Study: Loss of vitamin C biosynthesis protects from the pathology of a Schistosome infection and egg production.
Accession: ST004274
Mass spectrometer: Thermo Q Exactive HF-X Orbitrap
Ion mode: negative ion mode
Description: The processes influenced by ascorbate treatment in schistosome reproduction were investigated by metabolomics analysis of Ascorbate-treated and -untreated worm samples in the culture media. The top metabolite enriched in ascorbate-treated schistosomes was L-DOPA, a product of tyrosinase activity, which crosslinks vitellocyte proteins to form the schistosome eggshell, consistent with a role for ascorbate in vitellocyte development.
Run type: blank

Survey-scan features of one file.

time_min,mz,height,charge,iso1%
7.43,255.225,1.0e5,-,-
7.43,108.021,8.2e4,-,-
7.43,135.051,6.0e4,-,-
7.43,158.091,5.1e4,-,-
7.45,77.040,2.0e5,-,-
7.45,165.002,1.2e5,-,-
7.45,319.007,1.2e5,-,-
7.45,159.030,7.0e4,-,-
7.45,283.257,5.2e4,-,-
7.47,121.054,3.3e5,-,-
7.47,139.043,1.8e5,-,-
7.47,166.062,9.1e4,-,-
7.47,155.038,8.3e4,-,-
7.47,158.046,7.7e4,-,-
7.47,155.071,6.6e4,-,-
7.47,162.032,5.5e4,-,-
7.49,164.979,1.1e6,-,-
7.51,124.007,2.1e5,-,-
7.51,119.011,1.7e5,-,-
7.53,165.031,2.5e5,-,-
7.53,300.883,2.0e5,-,-
7.53,385.975,1.6e5,-,-
7.53,96.976,1.6e5,-,-
7.53,298.886,1.5e5,-,-
7.53,121.039,1.3e5,-,-
7.55,165.059,1.5e6,-,-
7.55,255.822,1.7e5,-,-
7.55,279.233,8.0e4,-,-
7.55,98.972,7.1e4,-,-
7.55,87.047,4.8e4,-,-
7.57,150.887,1.1e5,-,-
7.57,283.353,7.2e4,-,-
7.57,380.906,6.7e4,-,-
7.59,134.047,1.1e6,-,-
7.59,167.837,6.9e5,-,-
7.59,169.834,6.2e5,-,-
7.59,122.025,3.6e5,-,-
7.59,132.946,3.1e5,-,-
7.59,248.973,3.1e5,-,-
7.59,153.031,2.8e5,-,-
7.59,137.036,2.8e5,-,-
7.59,95.025,2.7e5,-,-
7.59,96.009,2.3e5,-,-
7.59,94.030,2.2e5,-,-
7.59,196.065,2.1e5,-,-
7.59,176.981,2.0e5,-,-
7.59,225.428,1.8e5,-,-
7.59,284.775,1.7e5,-,-
7.59,109.041,1.5e5,-,-
7.59,141.048,1.5e5,-,-
7.59,134.943,1.5e5,-,-
7.59,143.021,1.5e5,-,-
7.59,282.778,1.1e5,-,-
7.59,268.801,7.5e4,-,-
7.59,77.830,6.3e4,-,-
7.60,197.808,1.5e6,-,-
7.60,94.925,1.5e6,-,-
7.60,195.811,1.1e6,-,-
7.60,132.868,9.0e5,-,-
7.60,108.902,5.6e5,-,-
7.60,134.865,5.6e5,-,-
7.60,134.895,5.2e5,-,-
7.60,134.866,3.4e5,-,-
7.60,246.057,3.3e5,-,-
7.60,136.863,2.5e5,-,-
7.60,171.834,2.2e5,-,-
7.60,257.925,2.0e5,-,-
7.60,353.028,1.6e5,-,-
7.60,314.906,1.4e5,-,-
7.60,300.749,1.2e5,-,-
7.60,152.884,1.1e5,-,-
7.60,259.921,1.1e5,-,-
7.60,278.950,8.7e4,-,-
7.60,112.896,8.1e4,-,-
7.60,233.017,7.6e4,-,-
7.60,115.059,7.6e4,-,-
7.60,77.831,7.2e4,-,-
7.62,130.957,1.4e6,-,-
7.62,98.967,1.0e6,-,-
7.62,199.805,8.0e5,-,-
7.62,93.035,8.0e5,1,7
7.62,330.919,7.5e5,1,24
7.62,258.921,7.1e5,-,-
7.62,132.954,5.3e5,-,-
7.62,77.040,5.1e5,-,-
7.62,110.899,4.4e5,-,-
7.62,145.094,4.0e5,-,-
7.62,198.954,3.7e5,-,-
7.62,145.064,3.5e5,-,-
7.62,312.909,2.9e5,-,-
7.62,222.978,2.6e5,-,-
7.62,276.932,2.5e5,-,-
7.62,252.942,1.8e5,-,-
7.62,165.983,1.2e5,-,-
7.62,92.930,1.1e5,-,-
7.62,224.975,1.1e5,-,-
7.62,123.020,1.0e5,-,-
7.62,158.847,1.0e5,-,-
7.62,254.939,8.7e4,-,-
7.62,127.076,8.3e4,-,-
